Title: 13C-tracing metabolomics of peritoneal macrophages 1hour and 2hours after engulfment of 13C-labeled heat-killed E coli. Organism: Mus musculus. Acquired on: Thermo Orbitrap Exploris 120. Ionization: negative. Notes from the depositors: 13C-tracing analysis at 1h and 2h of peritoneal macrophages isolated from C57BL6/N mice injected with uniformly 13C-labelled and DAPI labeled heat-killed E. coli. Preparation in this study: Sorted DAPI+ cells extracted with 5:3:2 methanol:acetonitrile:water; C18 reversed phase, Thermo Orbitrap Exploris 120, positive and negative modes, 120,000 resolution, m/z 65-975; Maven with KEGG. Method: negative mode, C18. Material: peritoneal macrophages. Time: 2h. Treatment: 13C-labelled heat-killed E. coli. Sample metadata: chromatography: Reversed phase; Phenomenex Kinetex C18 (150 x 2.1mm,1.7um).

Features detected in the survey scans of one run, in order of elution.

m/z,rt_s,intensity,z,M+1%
545.264,133,2.4e5,-,-
561.438,133,2.4e5,-,-
427.201,133,2.4e5,-,-
586.531,133,2.2e5,-,-
548.425,133,2.1e5,-,-
66.010,133,2.0e5,-,-
97.579,133,1.8e5,-,-
612.331,133,1.5e5,-,-
295.086,133,1.2e5,-,-
239.165,133,1.2e5,-,-
486.352,133,5.5e5,-,-
295.228,133,4.7e5,-,-
343.267,133,4.5e5,-,-
484.345,133,3.4e5,-,-
485.349,133,2.3e5,-,-
406.307,133,1.9e5,-,-
595.373,133,1.6e5,-,-
759.618,133,1.4e5,-,-
372.294,134,2.6e5,-,-
848.650,134,1.8e5,-,-
319.228,134,1.4e5,-,-
283.228,134,1.4e5,-,-
96.168,134,3.6e5,-,-
522.390,134,3.0e5,-,-
134.897,134,2.9e5,-,-
390.294,134,2.0e5,-,-
513.355,134,1.9e5,-,-
368.219,134,3.8e5,-,-
331.284,134,2.4e5,-,-
599.508,134,2.0e5,-,-
527.253,134,4.3e5,-,-
389.335,134,4.0e5,-,-
481.302,134,3.6e5,-,-
369.268,134,3.5e5,-,-
716.524,134,2.3e5,-,-
373.278,134,1.9e5,-,-
421.299,134,1.8e5,-,-
677.449,135,3.9e5,-,-
389.345,135,2.7e5,-,-
138.890,135,2.4e5,-,-
776.560,135,2.2e5,1,69
515.236,135,1.7e5,-,-
736.519,135,6.7e5,-,-
427.182,135,5.5e5,-,-
611.384,135,5.1e5,-,-
688.581,135,4.8e5,-,-
539.326,135,3.3e5,-,-
611.329,135,3.0e5,-,-
734.498,135,1.8e5,-,-
129.056,135,1.6e5,-,-
779.518,135,1.4e5,-,-
421.157,135,1.1e5,-,-
78.919,135,7.1e5,-,-
836.544,135,5.9e5,-,-
602.446,135,5.5e5,-,-
93.501,135,4.8e5,-,-
585.528,135,3.7e5,-,-
748.527,135,3.7e5,-,-
405.286,135,3.5e5,-,-
197.155,135,3.1e5,-,-
561.438,135,3.1e5,-,-
793.535,135,2.9e5,-,-
455.277,135,2.7e5,-,-
93.612,135,2.6e5,-,-
447.244,135,2.5e5,-,-
93.021,135,2.5e5,-,-
281.249,135,2.4e5,-,-
519.404,135,1.9e5,-,-
905.518,135,4.2e5,1,69
762.531,135,3.6e5,-,-
65.014,135,3.2e5,-,-
389.283,135,2.6e5,-,-
435.164,135,2.4e5,-,-
746.513,135,2.3e5,-,-
423.145,135,2.0e5,-,-
467.276,135,1.8e5,-,-
96.503,135,1.7e5,-,-
832.607,135,1.6e5,-,-
782.498,135,1.5e5,-,-
221.155,136,5.3e5,-,-
767.543,136,5.7e5,-,-
792.554,136,2.4e5,-,-
90.946,136,4.1e5,-,-
341.270,136,3.0e5,-,-
613.033,136,2.6e5,-,-
917.428,136,2.3e5,-,-
846.622,136,2.3e5,-,-
578.346,136,2.3e5,-,-
760.513,137,6.4e5,-,-
134.897,137,3.0e5,-,-
728.560,137,2.1e5,-,-
794.529,137,1.8e5,-,-
808.513,137,1.2e5,-,-
433.167,137,4.6e5,-,-
96.391,137,3.2e5,-,-
571.383,137,2.9e5,-,-
837.548,137,2.8e5,-,-
285.244,137,2.3e5,-,-
758.498,137,2.2e5,-,-
700.528,137,1.9e5,-,-
588.988,137,1.8e5,-,-
554.302,137,1.5e5,-,-
616.461,137,4.9e5,-,-
156.945,137,1.1e5,-,-
491.360,137,5.3e5,-,-
411.234,137,4.7e5,-,-
423.112,137,4.1e5,-,-
699.478,137,3.8e5,-,-
418.344,137,3.4e5,-,-
614.358,137,3.4e5,-,-
823.550,137,3.0e5,-,-
554.348,137,2.8e5,-,-
101.024,137,2.4e5,-,-
299.259,137,1.9e5,-,-
514.359,137,1.6e5,-,-
147.959,137,1.4e5,-,-
437.128,138,7.1e5,-,-
575.454,138,5.2e5,-,-
761.517,138,4.7e5,-,-
399.252,138,4.2e5,-,-
751.548,138,3.9e5,-,-
813.548,138,3.5e5,1,64
369.267,138,3.5e5,-,-
613.560,138,3.1e5,-,-
536.406,138,2.7e5,-,-
93.725,138,2.5e5,-,-
528.310,138,2.3e5,-,-
723.516,138,1.7e5,-,-
768.552,138,1.7e5,-,-
755.527,138,1.6e5,-,-
88.167,138,5.9e5,-,-
233.155,138,3.6e5,-,-
413.084,138,3.5e5,-,-
88.279,138,3.0e5,-,-
413.231,138,3.0e5,-,-
365.280,138,2.8e5,-,-
772.521,138,2.3e5,-,-
701.537,138,2.2e5,-,-
519.258,138,1.7e5,-,-
844.607,138,1.5e5,-,-
389.255,138,1.5e5,-,-
367.269,138,6.2e5,-,-
762.508,138,3.0e5,1,67
87.009,138,2.9e5,-,-
389.282,138,2.7e5,-,-
549.383,138,1.3e5,-,-
140.986,138,1.2e5,-,-
97.328,138,5.0e5,-,-
505.375,138,3.3e5,-,-
165.019,138,2.9e5,-,-
241.073,138,2.8e5,-,-
93.824,138,2.2e5,-,-
458.262,138,1.3e5,-,-
699.980,139,3.5e5,2,42
565.246,139,3.3e5,-,-
529.466,139,2.9e5,-,-
686.470,139,2.1e5,-,-
779.517,139,1.9e5,-,-
283.228,139,1.9e5,-,-
202.082,139,1.8e5,-,-
417.208,139,1.7e5,-,-
91.317,139,1.6e5,-,-
468.234,139,1.5e5,-,-
96.615,139,4.8e5,-,-
818.547,139,2.9e5,-,-
132.868,139,2.5e5,-,-
96.727,139,2.4e5,-,-
523.378,139,1.4e5,-,-
138.890,139,1.4e5,-,-
313.238,139,1.3e5,-,-
641.572,139,1.1e5,-,-
375.310,139,3.4e5,-,-
470.339,139,2.7e5,-,-
711.478,139,2.0e5,-,-
339.231,139,1.4e5,-,-
85.501,140,4.0e5,-,-
383.257,140,3.6e5,-,-
340.203,140,3.0e5,-,-
513.238,140,1.8e5,-,-
130.957,140,1.7e5,-,-
409.262,140,1.7e5,-,-
604.959,140,6.2e5,-,-
473.349,140,5.6e5,-,-
423.074,140,5.0e5,-,-
166.994,140,3.0e5,-,-
293.179,140,2.9e5,-,-
398.258,140,2.6e5,-,-
867.539,140,2.2e5,-,-
678.451,140,1.9e5,-,-
425.071,140,1.9e5,-,-
568.982,140,1.9e5,-,-
863.563,140,1.6e5,-,-
793.533,140,1.6e5,-,-
775.547,140,1.5e5,-,-
469.335,140,1.1e5,-,-
606.956,140,4.3e5,-,-
110.976,140,2.4e5,-,-
372.294,140,1.6e5,-,-
129.056,140,1.4e5,-,-
517.279,140,4.5e5,-,-
